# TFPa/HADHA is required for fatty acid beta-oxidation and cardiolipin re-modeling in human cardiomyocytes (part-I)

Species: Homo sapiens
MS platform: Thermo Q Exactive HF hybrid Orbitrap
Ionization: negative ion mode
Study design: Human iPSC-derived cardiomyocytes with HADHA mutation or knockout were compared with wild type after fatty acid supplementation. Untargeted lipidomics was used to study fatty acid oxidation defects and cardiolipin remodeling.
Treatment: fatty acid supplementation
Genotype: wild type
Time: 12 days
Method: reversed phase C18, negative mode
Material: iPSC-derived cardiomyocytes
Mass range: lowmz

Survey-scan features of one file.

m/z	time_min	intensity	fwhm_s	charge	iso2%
134.864	0.02	7.8e5	2	-	-
127.896	0.02	1.7e5	5	-	-
125.899	0.03	3.8e5	6	-	-
203.868	0.03	1.9e5	2	-	-
189.857	0.04	3.2e5	3	-	-
184.886	0.04	2.4e5	4	-	-
174.969	0.04	1.7e5	8	-	-
208.931	0.04	1.3e5	15	-	-
218.959	0.05	4.2e5	8	-	-
204.944	0.05	1.4e5	8	-	-
259.816	0.05	2.0e5	8	-	-
230.980	0.05	1.8e5	8	-	-
492.109	0.05	1.5e5	7	-	-
257.819	0.06	4.8e5	8	-	-
179.841	0.06	1.8e5	8	-	-
494.106	0.06	1.3e5	7	-	-
197.807	0.07	2.5e5	9	-	-
195.810	0.07	1.8e5	8	-	-
155.865	0.07	1.1e5	8	-	-
255.822	0.08	5.3e5	8	-	-
117.928	0.08	4.7e5	6	-	-
144.915	0.08	2.6e5	10	-	-
171.910	0.08	2.3e5	9	-	-
158.870	0.08	1.7e5	5	-	-
212.927	0.08	1.6e5	3	-	-
177.844	0.08	1.6e5	9	-	-
211.228	0.08	1.5e5	4	-	-
208.351	0.08	1.2e5	3	-	-
344.885	0.08	1.1e5	4	-	-
141.920	0.08	1.1e5	8	-	-
199.804	0.08	1.0e5	7	-	-
118.923	0.08	6.0e5	4	-	-
115.920	0.08	4.7e5	7	-	-
135.894	0.08	2.1e5	5	-	-
160.867	0.08	1.6e5	5	-	-
216.853	0.08	1.4e5	4	-	-
256.846	0.08	1.1e5	4	-	-
137.891	0.08	1.1e5	3	-	-
144.922	0.09	2.2e5	5	-	-
136.891	0.10	5.9e5	6	-	-
135.901	0.10	2.5e5	7	-	-
201.906	0.10	1.7e5	9	-	-
153.868	0.10	1.7e5	8	-	-
159.938	0.10	1.5e5	5	-	-
161.913	0.10	1.2e5	5	-	-
150.889	0.10	1.1e5	5	-	-
122.035	0.10	1.7e5	3	-	-
100.925	0.10	1.3e5	6	-	-
132.899	0.10	1.1e5	5	-	-
208.356	0.11	1.1e5	3	-	-
215.893	0.11	1.0e5	3	-	-
100.932	0.13	6.2e5	5	-	-
283.969	0.14	1.1e5	2	-	-
132.019	0.20	5.4e5	5	-	-
118.040	0.22	4.8e5	4	-	-
119.946	0.23	5.1e5	7	-	-
212.100	0.23	1.2e5	5	-	-
212.052	0.24	1.5e5	4	-	-
246.981	0.28	1.4e5	14	-	-
212.128	0.29	3.7e5	3	-	-
127.000	0.30	7.3e5	11	-	-
123.901	0.30	2.1e5	8	-	-
119.946	0.32	4.9e5	5	-	-
212.052	0.32	1.1e5	3	-	-
212.927	0.32	1.0e5	2	-	-
122.035	0.32	2.2e5	14	-	-
118.968	0.32	1.1e5	5	-	-
257.819	0.35	8.8e5	2	-	-
255.822	0.35	8.6e5	2	-	-
177.844	0.35	2.8e5	3	-	-
259.816	0.35	2.8e5	2	-	-
212.097	0.35	1.2e5	6	-	-
179.840	0.36	1.0e6	2	-	-
181.837	0.36	8.7e5	2	-	-
268.801	0.36	6.5e5	1	-	-
150.886	0.36	3.1e5	2	-	-
203.057	0.36	1.3e5	5	-	-
187.860	0.37	9.8e5	2	-	-
132.899	0.37	7.6e5	2	-	-
154.868	0.37	6.7e5	2	-	-
132.019	0.37	6.5e5	9	-	-
218.103	0.37	6.0e5	2	-	-
196.811	0.37	5.7e5	2	-	-
367.244	0.37	5.5e5	4	1	30
189.857	0.37	5.2e5	2	-	-
171.946	0.37	5.1e5	2	-	-
121.943	0.37	5.1e5	2	-	-
137.891	0.37	5.0e5	3	-	-
158.846	0.37	4.6e5	2	-	-
156.865	0.37	3.9e5	2	-	-
169.833	0.37	3.9e5	2	-	-
157.862	0.37	3.9e5	2	-	-
394.263	0.37	3.5e5	1	-	-
161.913	0.37	3.4e5	2	-	-
152.883	0.37	3.2e5	2	-	-
167.836	0.37	3.0e5	2	-	-
170.045	0.37	2.6e5	3	-	-
141.867	0.37	2.2e5	1	-	-
187.061	0.37	2.1e5	3	-	-
159.029	0.37	1.4e5	1	-	-
191.055	0.37	1.4e5	2	-	-
259.119	0.37	1.2e5	2	-	-
143.864	0.37	1.1e5	1	-	-
115.002	0.38	2.4e5	2	-	-
404.105	0.38	2.0e5	2	-	-
115.075	0.38	1.9e5	4	-	-
201.077	0.38	1.5e5	2	-	-
138.889	0.38	1.3e5	2	-	-
129.018	0.38	1.1e5	3	-	-
141.019	0.38	1.1e5	4	-	-
353.049	0.38	7.9e5	3	1	-
230.997	0.38	7.2e5	2	-	-
212.017	0.38	6.5e5	3	-	-
110.975	0.38	5.6e5	2	-	-
390.160	0.38	5.0e5	2	-	-
112.984	0.38	4.5e5	2	-	-
348.149	0.38	3.3e5	3	-	-
133.991	0.38	3.2e5	2	-	-
213.963	0.38	2.6e5	2	-	-
129.055	0.38	2.5e5	3	-	-
203.001	0.38	2.3e5	2	-	-
211.097	0.38	1.7e5	3	-	-
199.006	0.38	1.6e5	2	-	-
185.081	0.38	1.6e5	2	-	-
124.990	0.38	1.1e5	2	-	-
155.001	0.38	1.0e5	2	-	-
187.006	0.39	9.4e5	2	-	-
185.027	0.39	7.7e5	2	-	-
426.968	0.39	7.6e5	2	-	-
305.047	0.39	7.5e5	2	-	-
297.080	0.39	6.3e5	2	-	-
249.032	0.39	5.0e5	2	-	-
251.096	0.39	4.3e5	2	-	-
276.077	0.39	3.6e5	2	-	-
159.102	0.39	2.6e5	4	-	-
143.070	0.39	2.6e5	4	-	-
186.113	0.39	2.5e5	2	-	-
115.039	0.39	2.5e5	2	-	-
539.139	0.39	2.2e5	2	-	-
194.905	0.39	2.2e5	3	-	-
261.134	0.39	1.7e5	2	-	-
407.118	0.40	8.8e5	1	-	-
160.935	0.40	7.0e5	2	-	-
212.134	0.40	6.4e5	3	-	-
297.153	0.40	3.5e5	3	-	-
219.045	0.40	2.8e5	2	-	-
341.109	0.40	2.7e5	2	-	-
340.080	0.40	1.9e5	2	-	-
316.117	0.40	1.9e5	2	-	-
159.938	0.40	1.8e5	3	-	-
280.042	0.40	1.7e5	1	-	-
125.023	0.40	1.2e5	3	-	-
329.191	0.40	1.2e5	4	-	-
214.048	0.41	8.8e5	2	-	-
119.034	0.41	8.4e5	3	-	-
143.034	0.41	8.4e5	2	-	-
356.116	0.41	8.3e5	2	-	-
118.040	0.41	8.0e5	9	-	-
519.317	0.41	8.0e5	1	-	-
106.040	0.41	7.1e5	6	-	-
151.025	0.41	7.0e5	2	-	-
101.023	0.41	6.4e5	2	-	-
117.018	0.41	5.9e5	2	-	-
205.052	0.41	5.6e5	3	-	-
243.062	0.41	5.1e5	2	-	-
173.081	0.41	4.9e5	3	-	-
227.201	0.41	4.8e5	3	-	-
156.056	0.41	2.5e5	3	-	-
149.045	0.41	2.4e5	3	-	-
133.040	0.41	1.9e5	3	-	-
419.320	0.41	1.8e5	3	-	-
112.050	0.41	1.4e5	1	-	-
169.051	0.41	1.2e5	6	-	-
269.088	0.41	9.2e5	2	-	-
148.043	0.41	7.9e5	3	-	-
170.043	0.41	4.2e5	3	-	-
131.034	0.41	3.7e5	3	-	-
358.151	0.41	2.9e5	2	-	-
505.376	0.41	2.1e5	2	-	-
262.070	0.41	1.9e5	1	-	-
133.051	0.41	1.5e5	9	-	-
147.055	0.41	1.5e5	4	-	-
234.976	0.42	9.0e5	2	-	-
358.995	0.42	8.7e5	1	-	-
320.997	0.42	8.6e5	2	-	-
166.050	0.42	7.8e5	3	-	-
232.975	0.42	7.7e5	1	-	-
158.938	0.42	7.5e5	3	-	-
469.030	0.42	7.4e5	1	-	-
403.000	0.42	5.8e5	1	-	-
214.081	0.42	5.5e5	2	-	-
118.050	0.42	5.3e5	3	-	-
194.988	0.42	3.6e5	3	-	-
134.046	0.42	3.3e5	3	-	-
388.985	0.42	3.1e5	2	-	-
171.027	0.42	3.1e5	1	-	-
262.976	0.42	3.0e5	2	-	-
200.053	0.42	3.0e5	1	-	-
470.988	0.42	2.3e5	2	-	-
216.031	0.42	2.3e5	3	-	-
